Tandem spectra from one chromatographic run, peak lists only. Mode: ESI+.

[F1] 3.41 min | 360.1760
360.176 / 1000
357.667 / 346
331.178 / 99
305.155 / 116
277.090 / 106
261.132 / 90
251.079 / 96
208.054 / 105
207.051 / 95
163.021 / 135
162.064 / 104

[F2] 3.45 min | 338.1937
321.118 / 316
315.156 / 915
293.146 / 241
277.095 / 630
262.127 / 309
251.079 / 1000
249.114 / 246
233.069 / 624
218.098 / 327
207.053 / 626
196.087 / 490
189.043 / 348
181.037 / 516
174.070 / 301
163.027 / 403
161.063 / 400
139.050 / 235
89.061 / 197

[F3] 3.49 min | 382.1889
382.190 / 1000
380.185 / 100
379.682 / 189
379.182 / 62
357.671 / 75
349.194 / 34
347.167 / 65
331.170 / 72
305.157 / 81
303.142 / 82
277.094 / 42
251.074 / 32
205.092 / 37
189.042 / 40
183.077 / 36
161.064 / 45
120.079 / 59
99.044 / 41

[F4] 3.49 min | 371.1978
350.185 / 317
349.184 / 734
348.169 / 201
347.167 / 1000
331.174 / 753
305.157 / 681
303.137 / 566
287.146 / 237
261.125 / 317
259.113 / 375
217.099 / 189
155.071 / 283
133.084 / 442
111.044 / 193
99.043 / 681
89.059 / 394
87.045 / 333
69.034 / 170

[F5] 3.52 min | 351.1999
177.113 / 617
144.074 / 229
133.084 / 1000
131.063 / 168
89.060 / 949

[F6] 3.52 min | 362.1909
362.190 / 1000
360.180 / 139
359.681 / 295
359.185 / 74
321.120 / 78
278.101 / 66
277.101 / 101
251.080 / 119
233.070 / 72
225.066 / 76
207.052 / 205
189.042 / 107
181.036 / 94
177.111 / 63
163.025 / 72
133.082 / 70
99.042 / 64
89.060 / 140

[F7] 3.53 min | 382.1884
382.189 / 1000
379.686 / 217

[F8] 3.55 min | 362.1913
362.190 / 1000
251.078 / 478

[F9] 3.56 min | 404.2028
404.201 / 1000
402.199 / 33
401.694 / 121
401.192 / 95
393.207 / 47
391.195 / 41
379.181 / 24
375.194 / 44
349.181 / 41
331.172 / 27
305.154 / 37
277.094 / 25
251.080 / 30
233.069 / 29
207.053 / 44
161.064 / 24
133.085 / 23
99.044 / 28

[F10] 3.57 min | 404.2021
404.202 / 1000
402.190 / 42
401.694 / 120
401.195 / 93
393.211 / 27
379.684 / 35
375.195 / 32
349.183 / 29
347.167 / 52
321.125 / 32
303.140 / 38
251.079 / 30
233.070 / 36
207.052 / 58
205.091 / 26
161.060 / 35
111.042 / 29
89.061 / 30

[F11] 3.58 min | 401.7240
393.204 / 570
391.190 / 502
379.681 / 425
379.181 / 653
349.183 / 580
347.163 / 425
331.170 / 440
321.123 / 454
305.158 / 1000
304.136 / 614
303.139 / 464
277.088 / 532
251.077 / 614
207.055 / 744
122.069 / 440
111.039 / 382
99.043 / 594

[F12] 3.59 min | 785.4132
785.413 / 1000
426.109 / 10

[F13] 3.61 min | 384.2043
384.206 / 1000
382.186 / 83
381.701 / 231
359.686 / 59
277.096 / 133
207.054 / 63
180.101 / 114
177.106 / 62
133.086 / 84
89.061 / 62

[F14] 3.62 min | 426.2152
426.215 / 1000
424.211 / 24
423.707 / 138
423.207 / 85
419.224 / 22
401.695 / 20
393.208 / 34
375.199 / 23
349.183 / 28
347.167 / 28
331.173 / 37
305.154 / 31
277.093 / 20
261.127 / 22
251.080 / 44
233.068 / 28
161.063 / 23
133.084 / 24

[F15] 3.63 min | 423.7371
419.228 / 344
401.192 / 678
393.203 / 1000
391.193 / 430
375.197 / 583
365.148 / 300
347.167 / 333
305.155 / 308
277.095 / 469
261.128 / 428
251.076 / 578
233.067 / 389
227.103 / 322
207.053 / 603
133.083 / 328
111.044 / 494
99.044 / 325
89.062 / 556

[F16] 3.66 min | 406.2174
406.218 / 1000
404.704 / 74
404.203 / 123
403.709 / 272
403.211 / 108
278.099 / 34
277.094 / 85
261.102 / 33
251.080 / 87
233.067 / 102
196.086 / 34
180.105 / 37
163.025 / 47
133.084 / 65
100.989 / 37
89.062 / 38

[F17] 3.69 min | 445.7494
435.222 / 541
423.720 / 372
423.208 / 666
393.210 / 584
391.189 / 390
348.170 / 411
347.169 / 359
331.174 / 744
305.154 / 364
301.152 / 502
251.077 / 1000
233.071 / 338
207.050 / 502
145.083 / 385
139.056 / 442
133.084 / 537
99.043 / 632
89.059 / 935

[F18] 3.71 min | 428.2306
428.231 / 1000
426.717 / 89
426.217 / 208
425.725 / 128
425.220 / 123
403.711 / 44
403.208 / 41
284.137 / 29
277.093 / 34
251.076 / 33
233.068 / 25
177.111 / 23
144.078 / 26
133.086 / 74
111.042 / 27
89.057 / 30

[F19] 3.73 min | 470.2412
470.242 / 1000
468.232 / 37
467.734 / 90
467.233 / 143
463.257 / 12
445.219 / 17
437.236 / 17
435.220 / 29
393.210 / 18
391.192 / 18
349.182 / 25
347.163 / 14
305.153 / 12
287.149 / 14
277.092 / 21
251.079 / 18
233.070 / 15
99.042 / 11

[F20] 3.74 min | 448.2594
446.219 / 286
445.721 / 630
445.225 / 1000
425.224 / 494
375.197 / 294
277.095 / 467
262.125 / 353
251.081 / 519
218.099 / 351
207.053 / 482
196.088 / 388
144.077 / 504
133.084 / 906
122.063 / 378
111.042 / 370
99.044 / 373
89.061 / 817
87.045 / 264

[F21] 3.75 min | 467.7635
445.229 / 1000
437.230 / 594
435.219 / 706
393.207 / 606
391.195 / 772
345.184 / 617
324.107 / 578
277.097 / 589
251.080 / 528
183.077 / 455
177.113 / 428
89.060 / 561

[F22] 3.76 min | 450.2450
450.244 / 1000
448.728 / 103
448.230 / 287
447.738 / 185
447.236 / 205
425.231 / 22
277.100 / 51
262.126 / 22
251.081 / 58
218.093 / 27
207.052 / 36
196.085 / 24
180.100 / 30
177.110 / 24
155.068 / 20
144.078 / 23
133.084 / 57
89.062 / 26

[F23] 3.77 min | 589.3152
589.313 / 1000
587.805 / 31
587.309 / 75
586.805 / 172
586.302 / 303
564.294 / 22
437.238 / 24
393.209 / 36
349.182 / 17
305.159 / 15
287.150 / 21
177.111 / 44
155.069 / 20
137.058 / 15
133.085 / 98
111.043 / 29
89.060 / 55
87.044 / 14

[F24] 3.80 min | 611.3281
611.326 / 1000
609.821 / 30
609.319 / 94
608.819 / 207
608.317 / 297
586.807 / 14
586.302 / 18
486.259 / 19
481.265 / 16
470.268 / 17
437.234 / 28
393.210 / 22
349.184 / 21
345.179 / 13
305.156 / 18
261.129 / 19
133.085 / 46
89.060 / 25

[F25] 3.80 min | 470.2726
468.238 / 196
467.736 / 254
467.232 / 375
447.239 / 212
437.239 / 290
363.128 / 185
347.169 / 286
344.172 / 368
321.126 / 259
277.094 / 187
251.082 / 268
218.099 / 536
207.091 / 1000
192.068 / 190
177.109 / 266
144.075 / 509
133.084 / 737
89.058 / 306

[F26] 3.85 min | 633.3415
633.338 / 1000
631.832 / 20
631.332 / 88
630.831 / 169
630.331 / 292
481.262 / 17
469.255 / 24
437.235 / 24
393.209 / 18
349.184 / 17
345.176 / 17
344.172 / 108
343.165 / 46
305.156 / 18
261.130 / 16
177.111 / 32
133.085 / 88
89.059 / 44

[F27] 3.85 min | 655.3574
655.351 / 1000
653.848 / 29
653.345 / 98
652.844 / 196
652.343 / 300
630.830 / 9
630.329 / 16
481.263 / 15
437.236 / 18
393.208 / 16
349.181 / 18
331.173 / 10
305.157 / 15
261.130 / 9
243.121 / 9
177.111 / 18
133.085 / 47
89.059 / 29

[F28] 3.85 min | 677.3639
677.364 / 1000
675.859 / 33
675.360 / 86
674.858 / 165
674.355 / 235
663.329 / 12
652.343 / 18
569.312 / 12
525.290 / 22
481.262 / 28
437.236 / 23
393.208 / 25
349.181 / 20
305.156 / 16
261.132 / 16
177.111 / 14
133.085 / 39
89.060 / 17

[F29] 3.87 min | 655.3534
655.352 / 1000
653.847 / 28
653.346 / 89
652.845 / 178
652.343 / 257
630.326 / 9
525.287 / 15
481.263 / 22
437.234 / 30
393.208 / 20
349.183 / 15
305.157 / 14
287.146 / 7
261.130 / 14
243.122 / 8
177.110 / 13
133.085 / 45
89.060 / 27

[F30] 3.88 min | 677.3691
677.365 / 1000
675.860 / 31
675.358 / 101
674.857 / 203
674.357 / 314
525.291 / 13
481.266 / 13
437.238 / 18
393.210 / 20
349.185 / 14
331.177 / 9
305.158 / 11
261.131 / 12
177.111 / 23
175.095 / 9
155.070 / 10
133.085 / 67
89.059 / 34

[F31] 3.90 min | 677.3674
677.365 / 1000
675.860 / 31
675.358 / 92
674.858 / 195
674.356 / 270
652.343 / 12
525.289 / 14
481.264 / 23
437.236 / 22
393.209 / 16
349.181 / 17
305.155 / 16
261.130 / 10
217.103 / 7
177.110 / 14
155.069 / 7
133.085 / 47
89.059 / 25

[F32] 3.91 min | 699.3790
699.378 / 1000
697.873 / 28
697.370 / 103
696.870 / 189
696.368 / 294
674.354 / 12
525.288 / 13
481.262 / 23
437.238 / 23
393.209 / 17
349.184 / 16
331.174 / 14
305.158 / 15
243.122 / 12
177.112 / 38
155.069 / 14
133.085 / 87
89.059 / 42

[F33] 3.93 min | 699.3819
699.378 / 1000
697.872 / 32
697.372 / 103
696.871 / 208
696.369 / 282
674.857 / 7
525.289 / 17
481.264 / 27
437.236 / 24
393.210 / 19
349.184 / 18
305.157 / 15
287.148 / 9
261.130 / 8
177.111 / 20
155.069 / 7
133.085 / 49
89.060 / 25

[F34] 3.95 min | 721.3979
721.390 / 1000
719.886 / 43
719.384 / 108
718.883 / 205
718.383 / 270
569.311 / 10
525.288 / 20
481.262 / 26
437.236 / 17
393.209 / 25
375.204 / 9
349.182 / 14
305.155 / 15
261.130 / 11
243.119 / 9
177.110 / 21
133.085 / 67
89.060 / 33

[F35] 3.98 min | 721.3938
721.390 / 1000
719.888 / 34
719.385 / 96
718.884 / 164
718.382 / 246
569.315 / 17
525.287 / 29
481.261 / 32
437.235 / 27
393.209 / 24
349.182 / 21
305.156 / 17
261.130 / 11
177.110 / 31
155.070 / 10
133.085 / 75
89.059 / 36
87.044 / 11

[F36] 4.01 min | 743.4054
743.404 / 1000
741.902 / 31
741.396 / 92
740.897 / 183
740.395 / 221
613.343 / 12
569.315 / 24
525.288 / 30
481.262 / 29
437.236 / 28
393.210 / 24
375.200 / 11
349.183 / 19
305.158 / 16
261.130 / 12
177.112 / 36
133.084 / 104
89.060 / 42

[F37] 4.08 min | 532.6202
532.618 / 1000
530.947 / 680
530.611 / 941
526.291 / 130
525.287 / 522
482.264 / 126
481.263 / 443
437.236 / 551
393.208 / 262
349.183 / 239
305.157 / 216
277.094 / 105
261.130 / 119
217.105 / 115
177.111 / 151
133.085 / 266
111.043 / 80
89.059 / 274

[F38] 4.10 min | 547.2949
547.292 / 1000
545.622 / 488
545.286 / 726
526.293 / 82
525.290 / 254
482.265 / 97
481.262 / 292
437.236 / 309
393.208 / 194
349.184 / 147
305.156 / 116
277.093 / 54
261.129 / 64
251.079 / 57
217.102 / 55
177.111 / 89
133.084 / 207
89.060 / 148

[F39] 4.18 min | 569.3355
525.287 / 178
481.263 / 194
437.235 / 162
393.210 / 122
327.197 / 86
305.156 / 81
287.149 / 99
251.078 / 86
177.110 / 341
155.066 / 108
137.058 / 112
135.072 / 86
134.087 / 148
133.085 / 1000
111.041 / 119
95.048 / 105
89.059 / 878
87.045 / 318

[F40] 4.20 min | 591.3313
471.268 / 113
470.265 / 1000
346.184 / 48
345.181 / 555
344.172 / 103
343.166 / 46
166.085 / 33

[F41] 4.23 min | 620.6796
618.999 / 103
618.665 / 133
569.313 / 52
558.016 / 362
541.010 / 105
540.005 / 1000
481.262 / 50
477.989 / 328
475.994 / 222
468.249 / 81
455.987 / 169
415.972 / 161
413.976 / 137
393.971 / 212
351.960 / 75
331.953 / 93
289.944 / 50
133.085 / 46

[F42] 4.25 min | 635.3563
633.672 / 806
633.338 / 1000
618.664 / 136
613.335 / 391
570.315 / 153
569.313 / 471
526.289 / 147
525.286 / 396
508.207 / 169
481.260 / 351
437.237 / 257
401.138 / 153
349.179 / 232
261.130 / 144
177.111 / 200
137.059 / 135
133.086 / 468
89.061 / 349

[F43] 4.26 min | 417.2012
293.121 / 144
292.116 / 1000
274.109 / 80
264.119 / 64
233.100 / 87
232.095 / 411
220.097 / 54
218.080 / 98
204.103 / 114
180.101 / 43
126.090 / 77

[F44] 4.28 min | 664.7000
664.695 / 1000
663.023 / 414
662.687 / 619
658.367 / 53
657.369 / 87
633.304 / 53
613.333 / 96
570.314 / 84
569.316 / 185
526.298 / 51
525.289 / 120
481.265 / 131
437.235 / 61
393.211 / 81
349.184 / 55
177.111 / 142
133.083 / 80
87.043 / 54

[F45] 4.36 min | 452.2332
431.336 / 37
352.180 / 22
325.162 / 27
236.099 / 91
235.097 / 431
208.095 / 151
207.090 / 1000
206.083 / 63
192.068 / 25
191.068 / 42
190.064 / 132
180.078 / 205
179.083 / 40
178.079 / 60
153.070 / 25

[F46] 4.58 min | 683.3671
595.349 / 57
470.265 / 44
391.187 / 89
345.184 / 66
329.188 / 37
319.200 / 168
304.172 / 57
303.170 / 413
293.189 / 59
268.115 / 41
267.105 / 166
266.101 / 1000
220.094 / 59
204.102 / 161
195.120 / 46
194.116 / 281
176.105 / 53
126.090 / 71

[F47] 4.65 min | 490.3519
490.354 / 544
473.346 / 60
472.342 / 179
431.334 / 324
430.331 / 1000
413.327 / 110
412.321 / 395
384.300 / 83
383.292 / 289
274.223 / 97
273.221 / 646
256.214 / 74
255.210 / 181
165.090 / 67
161.131 / 200
161.094 / 49
147.116 / 58
121.064 / 90

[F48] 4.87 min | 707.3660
707.365 / 1000
596.355 / 35
595.349 / 130
584.288 / 28
583.284 / 147
582.280 / 338
565.271 / 27
564.268 / 78
522.259 / 60
470.264 / 70
458.200 / 31
457.196 / 119
440.189 / 27
439.188 / 85
421.171 / 30
397.178 / 43
292.118 / 31
290.103 / 77

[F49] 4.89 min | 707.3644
707.363 / 1000
596.349 / 59
595.348 / 305
583.283 / 146
582.281 / 470
580.262 / 41
564.271 / 92
522.256 / 64
471.270 / 57
470.267 / 185
458.196 / 76
457.200 / 200
440.191 / 42
439.185 / 131
417.199 / 45
397.179 / 57
292.116 / 58
290.103 / 135

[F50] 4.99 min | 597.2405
597.239 / 1000
595.352 / 93
575.258 / 37
536.243 / 23
535.237 / 47
528.175 / 31
527.168 / 101
490.151 / 24
489.191 / 26
489.149 / 91
488.184 / 112
471.267 / 36
470.265 / 130
441.225 / 48
440.227 / 185
380.167 / 31
345.180 / 56
250.100 / 36

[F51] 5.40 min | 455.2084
430.210 / 73
382.144 / 74
364.132 / 76
349.122 / 93
346.152 / 46
328.152 / 123
306.171 / 52
301.149 / 59
300.147 / 414
285.136 / 121
271.131 / 69
235.097 / 136
229.073 / 56
208.093 / 132
207.090 / 1000
180.080 / 77
179.085 / 114
178.077 / 114

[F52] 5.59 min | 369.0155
286.116 / 37
285.112 / 218
254.093 / 34
253.085 / 162
225.091 / 99
221.056 / 50
219.066 / 48
210.064 / 28
178.058 / 67
177.054 / 1000
161.058 / 243
151.074 / 44
149.059 / 68
146.030 / 94
145.027 / 677
137.057 / 74
136.051 / 48
117.033 / 105

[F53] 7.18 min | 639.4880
639.482 / 217
376.243 / 113
375.241 / 379
359.236 / 64
358.235 / 156
357.230 / 1000
340.223 / 184
339.219 / 659
322.215 / 37
321.208 / 115

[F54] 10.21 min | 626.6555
625.041 / 71
624.036 / 778
623.119 / 30
623.031 / 1000
622.029 / 43
560.027 / 44
559.015 / 55
542.006 / 50
541.007 / 204
540.005 / 30
478.991 / 62
477.996 / 61
477.002 / 45
456.992 / 26
395.971 / 27
394.980 / 27
269.938 / 29
190.901 / 98

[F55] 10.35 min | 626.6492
625.035 / 72
624.033 / 761
623.032 / 1000
622.033 / 84
560.017 / 20
559.022 / 51
542.014 / 43
541.009 / 116
540.009 / 25
478.968 / 20
477.983 / 22
476.993 / 29
456.996 / 28
415.977 / 41
395.970 / 24
394.972 / 24
393.967 / 25
190.901 / 56

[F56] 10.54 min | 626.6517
625.033 / 116
624.034 / 795
623.032 / 1000
622.030 / 59
560.012 / 38
559.019 / 77
542.014 / 52
541.011 / 140
540.006 / 67
479.991 / 35
478.993 / 54
477.992 / 58
476.994 / 33
456.993 / 53
416.981 / 47
394.976 / 40
393.972 / 40
190.900 / 63

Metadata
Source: Homo sapiens
Acquired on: impact
Material: feces
Clinical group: ulcerative colitis
Treatment: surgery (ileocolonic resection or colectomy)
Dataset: SEED Grants - IBD Fecal
Tags: GNPS, IBD, Fecal, Metabolomics
